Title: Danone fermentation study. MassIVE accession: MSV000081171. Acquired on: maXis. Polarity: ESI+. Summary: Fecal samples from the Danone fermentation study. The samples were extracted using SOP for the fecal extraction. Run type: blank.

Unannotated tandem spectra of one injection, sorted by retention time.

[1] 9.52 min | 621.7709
[
81.0295  102
117.0893  407
175.1289  110
190.8992  128
209.1317  87
244.1657  142
262.2064  93
282.6912  93
290.8316  125
302.2018  87
308.8271  84
311.1914  93
313.1974  90
322.2267  96
325.8921  125
331.2176  186
375.7819  93
380.2456  93
389.2524  102
430.2750  87
445.2875  87
467.2934  105
515.3183  154
525.3569  131
558.0147  87
573.3625  99
574.3619  212
608.4816  90
618.4114  294
618.7355  244
619.2385  189
619.2957  90
619.3656  1000
619.7426  105
620.0448  90
]

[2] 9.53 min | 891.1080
[
77.0585  77
81.0301  237
87.0441  1000
88.0465  86
101.0926  79
117.0872  122
117.9598  70
145.0838  101
157.1200  77
175.1298  82
200.1173  447
229.1368  86
233.1710  175
234.1819  54
235.1632  61
255.1679  63
258.1630  267
259.1652  52
287.1832  70
293.7000  52
313.7196  106
316.2072  56
319.2161  117
337.1088  86
399.2269  58
403.2747  87
406.8199  56
496.3166  56
700.5204  59
708.4797  73
721.4912  54
727.9760  52
765.5026  58
806.5524  79
855.7615  65
857.5107  56
]

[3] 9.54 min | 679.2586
[
337.1060  415
338.1070  99
339.1104  44
365.1349  1000
366.1381  180
367.1363  61
677.4070  234
]

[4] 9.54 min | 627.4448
[
81.0342  342
99.0801  504
115.0714  288
117.0912  1000
156.0513  360
157.1233  360
190.9042  748
191.9043  306
207.1349  306
208.9118  351
215.1464  414
233.1634  288
244.1653  729
247.8252  423
267.1987  469
287.1916  504
291.2219  432
338.2051  306
380.7426  378
429.2841  585
448.2843  279
545.3690  270
596.1243  297
611.9916  333
621.4152  297
]

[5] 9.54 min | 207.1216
[
83.0627  45
124.0887  127
148.0868  421
149.0874  45
165.0735  49
165.1131  736
166.0968  149
166.1186  94
167.1018  54
207.1248  1000
]

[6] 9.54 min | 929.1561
[
81.0309  98
87.0424  126
117.0896  190
217.1577  87
267.1680  104
273.1729  106
372.2423  126
405.2444  126
447.2802  90
467.8102  101
496.3380  112
546.8090  90
564.3866  90
671.9655  81
699.9694  84
737.5170  148
761.5807  87
865.0123  98
866.5294  87
873.5956  115
880.6108  109
880.8866  98
886.9982  95
902.1031  171
911.6290  104
913.3879  84
921.1566  92
926.6837  221
929.1682  1000
]

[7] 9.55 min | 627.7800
[
81.0315  970
117.0882  397
175.1330  916
186.1190  344
190.9005  1000
208.9128  313
215.1409  405
233.1712  680
273.1938  702
286.8643  321
315.9183  282
323.9021  305
569.3171  305
585.3938  405
597.9501  344
625.3950  466
625.4877  336
625.9037  389
]

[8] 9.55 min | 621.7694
[
101.0710  58
115.0791  66
117.0923  266
118.0920  75
175.1300  75
176.1350  64
188.9096  56
190.9035  120
233.1768  71
241.1294  62
244.1693  146
247.8293  52
282.1924  62
284.8117  58
286.8680  64
290.8321  56
337.1157  64
452.7293  71
485.2614  75
496.3401  62
508.2558  69
515.3474  60
569.3194  62
573.3627  116
603.4290  56
619.0757  84
619.3689  1000
619.4258  141
]

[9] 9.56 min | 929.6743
[
99.0797  87
117.0874  220
131.0341  118
158.9885  110
175.1342  149
215.1854  82
244.1663  144
261.1108  85
312.2144  87
337.0637  95
337.1040  185
338.9460  85
422.0822  79
470.7568  92
505.3405  159
583.8874  87
587.5522  118
595.0135  79
599.3019  85
621.4023  115
677.4514  105
698.9591  85
728.4979  136
762.1799  103
795.5460  105
843.5683  226
844.5867  90
853.5602  100
880.3036  90
926.7049  238
927.2050  110
928.1151  85
929.6675  1000
]

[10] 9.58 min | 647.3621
[
87.0422  45
233.1697  32
337.0341  37
337.1037  1000
338.1057  102
647.3602  269
]

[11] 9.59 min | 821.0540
[
87.0460  31
99.0796  44
115.0771  62
117.0928  45
206.1331  87
228.1243  34
229.0895  39
316.2034  32
316.8429  29
329.1534  29
333.1817  37
337.1046  112
338.1051  73
352.7933  30
365.1351  54
380.7737  45
402.1461  37
443.3733  40
517.0190  44
528.3603  34
720.4692  30
768.5764  39
769.0452  44
797.3935  32
797.5541  67
798.0452  51
798.0854  41
798.5474  43
798.5903  36
799.0449  48
816.5693  49
818.0751  141
818.4896  45
818.5786  304
819.0791  184
821.0588  1000
]

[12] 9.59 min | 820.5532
[
99.0798  52
115.0686  46
117.0888  82
133.9838  25
157.1233  103
175.1323  50
177.1094  25
183.0648  26
206.1386  34
233.1744  28
235.1732  27
264.1847  48
270.9195  25
294.2032  30
313.2045  32
325.1303  25
337.1046  82
350.2578  25
429.2951  32
505.3224  31
723.4154  27
763.8609  30
764.5297  44
784.2125  25
797.5300  73
798.0541  63
799.9960  25
814.8408  33
816.0628  28
816.4922  25
816.5652  27
817.0724  40
818.0848  281
818.2006  27
818.5726  264
820.5544  1000
]
